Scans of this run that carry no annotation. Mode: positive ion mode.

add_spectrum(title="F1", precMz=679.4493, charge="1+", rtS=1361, msms=[
    (661.4891, 113),
    (623.3751, 479),
    (567.3801, 865),
    (549.3260, 51),
    (511.2740, 999),
    (455.2750, 116),
    (361.1471, 105),
    (193.1290, 110),
    (184.9621, 67),
    (184.0260, 281)
])

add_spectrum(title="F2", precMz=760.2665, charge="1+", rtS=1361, msms=[
    (417.1731, 24),
    (299.1550, 70),
    (282.2180, 158),
    (239.2881, 421),
    (185.0210, 33),
    (184.0831, 999),
    (109.0440, 27),
    (100.0881, 26),
    (95.0341, 24),
    (86.0760, 42)
])

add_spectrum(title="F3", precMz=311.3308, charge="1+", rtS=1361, msms=[
    (239.0110, 999),
    (225.1340, 387),
    (221.0701, 821),
    (97.0591, 167),
    (91.0620, 147),
    (83.0270, 109),
    (73.0590, 177),
    (71.0280, 90),
    (68.9820, 152),
    (56.9151, 194)
])

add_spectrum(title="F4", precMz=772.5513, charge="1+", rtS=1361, msms=[
    (534.0200, 400),
    (490.0930, 999),
    (294.2950, 204),
    (268.3050, 248),
    (239.0320, 76),
    (221.0320, 71),
    (184.0230, 812),
    (111.0680, 83),
    (97.0701, 161),
    (69.0351, 136)
])

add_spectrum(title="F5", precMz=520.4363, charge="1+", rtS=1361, msms=[
    (502.3420, 132),
    (429.3781, 147),
    (383.3491, 34),
    (337.3090, 40),
    (184.0791, 999),
    (158.9991, 44),
    (104.1411, 623),
    (102.1151, 82),
    (86.0590, 46),
    (74.0420, 68)
])

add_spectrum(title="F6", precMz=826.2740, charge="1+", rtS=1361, msms=[
    (767.5231, 295),
    (644.0201, 50),
    (643.5071, 999),
    (621.5211, 98),
    (549.5151, 321),
    (513.1050, 14),
    (184.1151, 191),
    (146.9310, 138),
    (95.0381, 17),
    (86.0591, 92)
])

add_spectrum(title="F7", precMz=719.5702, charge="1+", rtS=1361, msms=[
    (703.5610, 42),
    (662.4161, 41),
    (661.5550, 73),
    (609.3171, 95),
    (538.4830, 104),
    (493.0301, 41),
    (267.0011, 39),
    (186.0600, 199),
    (185.0860, 310),
    (184.0240, 999)
])

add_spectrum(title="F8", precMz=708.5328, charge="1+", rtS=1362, msms=[
    (650.5450, 24),
    (620.7900, 15),
    (568.5480, 16),
    (526.4371, 44),
    (264.1631, 19),
    (186.0720, 19),
    (185.1160, 155),
    (184.1100, 999),
    (125.1000, 24),
    (86.0290, 17)
])

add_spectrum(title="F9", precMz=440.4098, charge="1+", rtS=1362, msms=[
    (423.3850, 78),
    (380.3241, 100),
    (370.8800, 92),
    (340.2521, 999),
    (300.3300, 134),
    (202.2161, 77),
    (101.1281, 75),
    (84.9860, 94),
    (71.1040, 113),
    (56.9700, 91)
])

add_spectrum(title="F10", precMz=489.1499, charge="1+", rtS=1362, msms=[
    (471.3360, 326),
    (433.2971, 999),
    (419.2160, 204),
    (418.8600, 394),
    (411.3340, 264),
    (410.9720, 304),
    (377.2060, 932),
    (123.0460, 647),
    (119.0670, 294),
    (105.0731, 749)
])

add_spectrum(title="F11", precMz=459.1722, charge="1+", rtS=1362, msms=[
    (383.3600, 903),
    (299.9190, 196),
    (226.0250, 243),
    (225.1840, 124),
    (224.8450, 111),
    (222.0550, 169),
    (220.9840, 122),
    (167.0381, 155),
    (159.0851, 999),
    (148.9640, 199)
])

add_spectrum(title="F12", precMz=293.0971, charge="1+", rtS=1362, msms=[
    (197.1791, 137),
    (152.8871, 75),
    (149.0320, 340),
    (122.9591, 999),
    (109.1200, 127),
    (101.1141, 582),
    (95.0590, 114),
    (69.0000, 105),
    (59.0360, 81),
    (56.9590, 221)
])

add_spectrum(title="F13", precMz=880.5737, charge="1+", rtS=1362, msms=[
    (880.5701, 335),
    (863.3870, 100),
    (821.5130, 131),
    (698.6650, 99),
    (697.5991, 999),
    (696.6000, 213),
    (585.0610, 98),
    (184.1000, 677),
    (146.9280, 110),
    (86.0550, 91)
])

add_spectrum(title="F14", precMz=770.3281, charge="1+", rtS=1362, msms=[
    (646.4850, 145),
    (587.4610, 49),
    (328.3230, 55),
    (314.3791, 999),
    (314.0031, 53),
    (266.3300, 71),
    (184.9991, 53),
    (184.0280, 452),
    (95.0840, 88),
    (71.0430, 78)
])

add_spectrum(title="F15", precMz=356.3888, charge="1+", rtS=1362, msms=[
    (314.2751, 999),
    (286.1040, 160),
    (285.0200, 67),
    (91.0031, 96),
    (85.0880, 54),
    (74.0870, 56),
    (73.0291, 102),
    (71.0200, 62),
    (69.0540, 63),
    (57.0140, 140)
])

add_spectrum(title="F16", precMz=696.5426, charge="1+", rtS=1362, msms=[
    (696.5500, 792),
    (679.4651, 269),
    (623.4590, 999),
    (567.3361, 900),
    (516.4920, 176),
    (511.1860, 539),
    (262.2000, 885),
    (193.1411, 179),
    (137.0791, 119),
    (118.9560, 149)
])

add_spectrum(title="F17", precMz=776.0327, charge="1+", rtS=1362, msms=[
    (606.1040, 345),
    (593.5460, 319),
    (591.9850, 309),
    (579.0160, 519),
    (542.9061, 655),
    (514.7980, 657),
    (510.9140, 999),
    (468.9030, 537),
    (426.8680, 814),
    (184.0930, 667)
])

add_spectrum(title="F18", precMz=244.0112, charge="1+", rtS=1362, msms=[
    (216.0250, 167),
    (188.0751, 88),
    (170.0710, 68),
    (159.9861, 245),
    (157.9080, 76),
    (112.0621, 80),
    (84.9700, 79),
    (83.0810, 999),
    (73.0201, 271),
    (54.9910, 775)
])

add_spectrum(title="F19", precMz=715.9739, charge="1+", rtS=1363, msms=[
    (605.9590, 506),
    (578.9421, 768),
    (514.8381, 565),
    (510.9000, 999),
    (483.8510, 557),
    (468.8460, 824),
    (441.8380, 330),
    (426.7910, 887),
    (399.7460, 321),
    (384.7440, 948)
])

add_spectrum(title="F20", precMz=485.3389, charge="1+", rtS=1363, msms=[
    (429.3440, 999),
    (373.2020, 254),
    (337.1050, 74),
    (284.0531, 36),
    (202.0481, 100),
    (184.1300, 88),
    (121.1160, 41),
    (108.9671, 37),
    (102.1000, 40),
    (83.1001, 37)
])

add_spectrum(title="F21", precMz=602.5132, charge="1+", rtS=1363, msms=[
    (316.1690, 543),
    (315.3290, 999),
    (314.2761, 994),
    (313.1841, 209),
    (120.0951, 209),
    (109.0971, 232),
    (96.1000, 292),
    (95.0700, 260),
    (81.0271, 318),
    (71.0381, 274)
])

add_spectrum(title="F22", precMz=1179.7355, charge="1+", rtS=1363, msms=[
    (708.5010, 168),
    (690.3580, 159),
    (546.5650, 693),
    (467.2141, 240),
    (424.0000, 186),
    (317.2451, 190),
    (273.9390, 186),
    (264.2180, 999),
    (262.2250, 424),
    (85.9160, 218)
])

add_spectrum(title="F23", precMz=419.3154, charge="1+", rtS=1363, msms=[
    (403.3750, 667),
    (171.9801, 440),
    (171.1610, 730),
    (150.8950, 421),
    (149.9620, 752),
    (148.9620, 843),
    (85.1020, 728),
    (81.0190, 408),
    (70.9901, 999),
    (57.0181, 722)
])

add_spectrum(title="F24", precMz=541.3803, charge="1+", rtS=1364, msms=[
    (523.3600, 17),
    (486.0790, 11),
    (485.4001, 999),
    (429.2761, 992),
    (373.2200, 133),
    (341.2440, 79),
    (340.3130, 33),
    (284.1151, 15),
    (123.1110, 27),
    (81.1081, 12)
])

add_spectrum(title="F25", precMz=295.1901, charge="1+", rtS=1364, msms=[
    (277.1671, 24),
    (249.0741, 20),
    (229.0000, 26),
    (227.0360, 171),
    (224.9960, 999),
    (221.1460, 29),
    (95.1180, 21),
    (91.0810, 208),
    (72.9591, 197),
    (56.9631, 87)
])

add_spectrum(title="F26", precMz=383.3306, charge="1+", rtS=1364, msms=[
    (356.7650, 999),
    (338.3680, 278),
    (202.2390, 243),
    (109.1461, 225),
    (97.0760, 218),
    (83.0470, 294),
    (81.1020, 249),
    (71.0440, 374),
    (58.9241, 350),
    (57.0500, 559)
])

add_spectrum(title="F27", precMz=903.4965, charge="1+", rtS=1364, msms=[
    (647.3160, 55),
    (626.6310, 999),
    (626.2081, 59),
    (625.6620, 147),
    (485.2290, 77),
    (340.1570, 66),
    (339.3800, 128),
    (287.0001, 998),
    (91.0490, 36),
    (80.9890, 45)
])

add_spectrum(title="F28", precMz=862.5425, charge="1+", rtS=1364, msms=[
    (602.5280, 999),
    (601.4550, 435),
    (600.5541, 396),
    (520.5970, 169),
    (314.1860, 432),
    (264.2600, 544),
    (262.2570, 209),
    (204.0550, 315),
    (184.0180, 407),
    (94.9640, 287)
])

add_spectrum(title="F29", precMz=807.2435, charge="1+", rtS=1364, msms=[
    (790.2241, 39),
    (230.1700, 207),
    (186.0770, 23),
    (185.0580, 161),
    (184.1411, 999),
    (125.0291, 18),
    (104.1251, 12),
    (86.1081, 45)
])

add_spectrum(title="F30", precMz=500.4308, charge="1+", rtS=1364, msms=[
    (465.3651, 99),
    (444.2531, 655),
    (443.3330, 114),
    (387.1951, 97),
    (314.3650, 553),
    (280.2910, 91),
    (262.1190, 119),
    (203.1530, 113),
    (185.1501, 80),
    (74.0481, 999)
])

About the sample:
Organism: Homo sapiens
Instrument: Orbitrap Eclipse
Method: MS/MS in quadrupole linear ion trap
Material: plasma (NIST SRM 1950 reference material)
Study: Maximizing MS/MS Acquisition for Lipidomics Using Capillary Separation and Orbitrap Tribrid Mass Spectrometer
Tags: lipidomics, nanoLC, tribrid instrument
Accession: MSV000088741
